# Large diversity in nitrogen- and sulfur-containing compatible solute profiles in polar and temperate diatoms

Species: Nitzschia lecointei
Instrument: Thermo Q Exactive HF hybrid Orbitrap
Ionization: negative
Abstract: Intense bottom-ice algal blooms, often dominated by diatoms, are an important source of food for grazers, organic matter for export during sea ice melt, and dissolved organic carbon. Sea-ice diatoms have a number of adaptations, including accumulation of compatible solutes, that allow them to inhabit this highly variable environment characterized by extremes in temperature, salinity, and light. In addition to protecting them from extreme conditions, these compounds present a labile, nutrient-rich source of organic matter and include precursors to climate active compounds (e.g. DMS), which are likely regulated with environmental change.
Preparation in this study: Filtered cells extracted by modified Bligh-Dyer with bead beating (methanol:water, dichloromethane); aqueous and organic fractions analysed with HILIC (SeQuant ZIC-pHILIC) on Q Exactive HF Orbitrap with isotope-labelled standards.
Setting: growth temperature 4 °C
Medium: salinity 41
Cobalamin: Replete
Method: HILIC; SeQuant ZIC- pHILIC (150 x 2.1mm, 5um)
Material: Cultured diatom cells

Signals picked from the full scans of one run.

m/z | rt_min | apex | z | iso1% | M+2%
83.024 | 0.08 | 2.3e7 | - | - | -
68.013 | 0.08 | 1.1e7 | - | - | -
122.035 | 0.08 | 1.1e7 | - | - | -
145.051 | 0.08 | 1.0e7 | - | - | -
136.051 | 0.08 | 8.9e6 | - | - | -
85.998 | 0.08 | 8.3e6 | - | - | -
131.035 | 0.08 | 8.3e6 | - | - | -
65.997 | 0.08 | 6.4e6 | - | - | -
108.019 | 0.08 | 4.6e6 | - | - | -
171.067 | 0.08 | 4.0e6 | - | - | -
86.024 | 0.08 | 3.7e6 | - | - | -
98.024 | 0.08 | 3.5e6 | - | - | -
69.008 | 0.08 | 2.9e6 | - | - | -
96.008 | 0.08 | 2.7e6 | - | - | -
75.008 | 0.08 | 1.4e6 | - | - | -
114.019 | 0.08 | 1.3e6 | - | - | -
74.024 | 0.08 | 1.2e6 | - | - | -
143.035 | 0.08 | 1.1e6 | - | - | -
100.003 | 0.08 | 1.0e6 | - | - | -
61.987 | 0.10 | 6.6e7 | - | - | -
116.927 | 0.10 | 3.2e7 | - | - | -
80.964 | 0.10 | 1.2e7 | - | - | -
117.928 | 0.10 | 3.8e6 | - | - | -
96.959 | 0.10 | 2.9e6 | - | - | -
99.925 | 0.10 | 1.7e6 | - | - | -
72.992 | 0.10 | 1.6e6 | - | - | -
184.007 | 0.10 | 1.5e6 | - | - | -
87.008 | 0.10 | 1.3e6 | - | - | -
71.013 | 0.10 | 1.2e6 | - | - | -
115.920 | 0.10 | 1.1e6 | - | - | -
72.008 | 0.10 | 1.0e6 | - | - | -
73.028 | 0.10 | 9.7e5 | - | - | -
115.003 | 0.10 | 9.6e5 | - | - | -
112.998 | 0.10 | 9.5e5 | - | - | -
85.028 | 0.10 | 8.1e5 | - | - | -
88.039 | 0.13 | 2.1e7 | - | - | -
60.008 | 0.16 | 4.0e6 | - | - | -
283.265 | 0.16 | 1.6e6 | - | - | -
255.233 | 0.16 | 1.6e6 | - | - | -
114.935 | 0.16 | 9.6e5 | - | - | -
60.984 | 0.18 | 8.4e5 | - | - | -
106.040 | 0.24 | 4.2e6 | - | - | -
107.035 | 0.28 | 1.1e6 | - | - | -
60.983 | 0.32 | 1.1e6 | - | - | -
61.000 | 0.38 | 1.1e6 | - | - | -
61.000 | 0.43 | 1.3e6 | - | - | -
60.983 | 0.48 | 1.2e6 | - | - | -
212.075 | 0.53 | 1.0e8 | 1 | 11 | 4
106.040 | 0.57 | 7.3e6 | 1 | 6 | -
83.024 | 0.57 | 2.0e6 | - | - | -
107.035 | 0.57 | 1.7e6 | - | - | -
109.040 | 0.57 | 1.2e6 | - | - | -
91.029 | 0.57 | 9.2e5 | - | - | -
82.040 | 0.57 | 8.7e5 | - | - | -
61.987 | 0.59 | 3.2e6 | - | - | -
132.056 | 0.59 | 8.5e5 | - | - | -
156.012 | 0.60 | 7.3e6 | - | - | -
117.928 | 0.60 | 1.2e6 | - | - | -
61.987 | 0.70 | 3.1e6 | - | - | -
60.983 | 0.74 | 1.1e6 | - | - | -
194.905 | 0.76 | 2.0e6 | - | - | -
60.983 | 0.79 | 1.3e6 | - | - | -
61.000 | 0.98 | 1.3e6 | - | - | -
60.869 | 1.03 | 7.4e5 | - | - | -
61.987 | 1.09 | 3.0e6 | - | - | -
106.040 | 1.15 | 6.9e6 | - | - | -
83.024 | 1.15 | 2.2e6 | - | - | -
109.040 | 1.15 | 1.4e6 | - | - | -
107.035 | 1.15 | 1.3e6 | - | - | -
91.029 | 1.15 | 1.2e6 | - | - | -
65.013 | 1.15 | 9.1e5 | - | - | -
82.040 | 1.15 | 8.8e5 | - | - | -
132.056 | 1.15 | 7.6e5 | - | - | -
60.983 | 1.20 | 9.5e5 | - | - | -
61.987 | 1.39 | 3.1e6 | - | - | -
61.987 | 1.56 | 2.9e6 | - | - | -
60.983 | 1.57 | 1.2e6 | - | - | -
368.977 | 1.68 | 7.9e5 | - | - | -
412.967 | 1.70 | 1.1e6 | - | - | -
106.040 | 1.71 | 5.2e6 | 1 | 6 | -
265.148 | 1.71 | 1.2e6 | 1 | 9 | -
60.983 | 1.73 | 1.1e6 | - | - | -
283.138 | 1.74 | 1.1e6 | 1 | 23 | -
269.122 | 1.76 | 3.1e6 | 1 | 16 | -
255.106 | 1.79 | 1.5e6 | 1 | 12 | -
277.145 | 1.83 | 1.0e6 | 1 | 19 | -
275.202 | 1.83 | 8.2e5 | 1 | 19 | -
315.197 | 1.85 | 9.7e5 | 1 | 29 | -
251.202 | 1.85 | 9.1e5 | 1 | 22 | -
247.170 | 1.86 | 5.4e7 | 1 | 17 | 1
249.186 | 1.86 | 4.2e6 | 1 | 18 | -
61.987 | 1.86 | 2.8e6 | - | - | -
325.202 | 1.86 | 9.6e5 | 1 | 19 | -
60.983 | 1.86 | 9.4e5 | - | - | -
162.982 | 1.86 | 9.2e5 | - | - | -
317.213 | 1.88 | 1.0e6 | 1 | 19 | -
60.983 | 1.90 | 1.2e6 | - | - | -
333.208 | 1.91 | 2.8e6 | 1 | 21 | -
248.080 | 1.91 | 1.2e6 | 2 | 33 | -
199.170 | 1.93 | 1.2e7 | 1 | 12 | -
575.254 | 1.94 | 3.7e6 | 1 | 29 | 8
241.072 | 1.94 | 1.3e6 | 2 | 27 | -
337.239 | 1.96 | 1.8e6 | 1 | 29 | -
349.202 | 1.96 | 1.2e6 | 1 | 22 | -
61.001 | 1.99 | 1.3e6 | - | - | -
311.187 | 2.00 | 2.4e6 | 1 | 18 | -
171.138 | 2.02 | 2.1e6 | 1 | 9 | -
60.983 | 2.02 | 1.2e6 | - | - | -
61.115 | 2.03 | 8.2e5 | - | - | -
60.869 | 2.03 | 7.6e5 | - | - | -
106.040 | 2.05 | 5.4e6 | - | - | -
107.035 | 2.05 | 1.1e6 | - | - | -
132.056 | 2.05 | 7.4e5 | - | - | -
172.138 | 2.06 | 2.4e6 | 1 | 12 | -
157.123 | 2.08 | 5.4e6 | 1 | 11 | -
177.092 | 2.09 | 1.2e6 | 1 | 12 | -
60.983 | 2.12 | 1.1e6 | - | - | -
143.107 | 2.17 | 2.5e6 | 1 | 14 | -
207.012 | 2.19 | 7.2e6 | 1 | 10 | 4
61.000 | 2.22 | 1.2e6 | - | - | -
223.134 | 2.23 | 8.7e5 | 1 | 16 | -
129.091 | 2.32 | 1.1e6 | - | - | -
109.040 | 2.35 | 8.6e5 | - | - | -
201.149 | 2.37 | 1.4e6 | - | - | -
60.869 | 2.40 | 7.9e5 | - | - | -
242.176 | 2.43 | 1.3e6 | 1 | 13 | -
60.983 | 2.46 | 1.3e6 | - | - | -
106.040 | 2.51 | 4.8e6 | - | - | -
115.075 | 2.51 | 2.2e6 | - | - | -
60.983 | 2.57 | 1.2e6 | - | - | -
61.001 | 2.62 | 8.2e5 | - | - | -
91.021 | 2.68 | 6.8e6 | - | - | -
645.314 | 2.68 | 5.5e6 | 1 | 38 | -
101.060 | 2.68 | 2.0e6 | - | - | -
318.102 | 2.68 | 1.7e6 | - | - | -
178.027 | 2.68 | 1.5e6 | - | - | -
237.125 | 2.68 | 1.0e6 | 1 | 11 | -
417.177 | 2.68 | 9.0e5 | - | - | -
173.118 | 2.68 | 8.5e5 | - | - | -
193.087 | 2.68 | 8.2e5 | - | - | -
96.959 | 2.68 | 7.2e5 | - | - | -
121.028 | 2.70 | 1.2e7 | - | - | -
209.045 | 2.70 | 2.4e6 | - | - | -
357.062 | 2.70 | 2.0e6 | 1 | 20 | -
124.990 | 2.70 | 1.5e6 | - | - | -
61.987 | 2.71 | 4.0e6 | - | - | -
106.040 | 2.76 | 7.0e6 | 1 | 7 | -
83.024 | 2.76 | 2.0e6 | - | - | -
107.035 | 2.76 | 1.6e6 | - | - | -
109.040 | 2.76 | 1.4e6 | - | - | -
166.054 | 2.76 | 1.3e6 | - | - | -
91.029 | 2.76 | 1.0e6 | - | - | -
145.051 | 2.76 | 9.5e5 | - | - | -
132.056 | 2.76 | 9.4e5 | - | - | -
65.013 | 2.76 | 7.7e5 | - | - | -
61.000 | 2.79 | 1.3e6 | - | - | -
60.983 | 2.91 | 1.3e6 | - | - | -
114.935 | 2.93 | 7.6e5 | - | - | -
194.905 | 2.96 | 1.2e6 | - | - | -
337.907 | 3.03 | 7.9e5 | - | - | -
60.983 | 3.20 | 1.2e6 | - | - | -
61.987 | 3.29 | 2.9e6 | - | - | -
60.869 | 3.34 | 7.5e5 | - | - | -
61.001 | 3.48 | 1.2e6 | - | - | -
106.040 | 3.55 | 6.9e6 | - | - | -
107.035 | 3.55 | 1.5e6 | - | - | -
132.056 | 3.55 | 1.0e6 | - | - | -
60.983 | 3.57 | 1.2e6 | - | - | -
61.987 | 3.60 | 2.7e6 | - | - | -
248.973 | 3.62 | 2.8e7 | - | - | -
82.953 | 3.69 | 2.7e6 | - | - | -
84.950 | 3.69 | 9.6e5 | - | - | -
60.983 | 3.72 | 1.0e6 | - | - | -
60.984 | 3.74 | 8.2e5 | - | - | -
106.040 | 3.77 | 7.6e6 | - | - | -
109.040 | 3.77 | 1.4e6 | - | - | -
91.029 | 3.77 | 8.7e5 | - | - | -
82.040 | 3.77 | 8.2e5 | - | - | -
107.035 | 3.85 | 1.3e6 | - | - | -
132.056 | 3.85 | 1.1e6 | - | - | -
60.983 | 3.86 | 1.3e6 | - | - | -
61.987 | 3.94 | 2.6e6 | - | - | -
61.000 | 3.94 | 1.1e6 | - | - | -
60.983 | 4.03 | 1.1e6 | - | - | -
106.040 | 4.11 | 3.9e6 | - | - | -
61.115 | 4.11 | 8.8e5 | - | - | -
60.869 | 4.11 | 8.0e5 | - | - | -
61.001 | 4.19 | 8.8e5 | - | - | -
107.035 | 4.22 | 8.7e5 | - | - | -
109.040 | 4.22 | 7.4e5 | - | - | -
80.964 | 4.23 | 7.6e5 | - | - | -
61.000 | 4.26 | 1.3e6 | - | - | -
107.035 | 4.34 | 7.9e5 | - | - | -
248.894 | 4.35 | 1.3e6 | - | - | -
61.987 | 4.39 | 1.4e8 | 1 | 0 | 1
106.040 | 4.39 | 3.3e6 | - | - | -
146.965 | 4.39 | 2.6e6 | - | - | -
161.913 | 4.39 | 1.6e6 | - | - | -
60.983 | 4.45 | 1.3e6 | - | - | -
61.000 | 4.62 | 1.3e6 | - | - | -
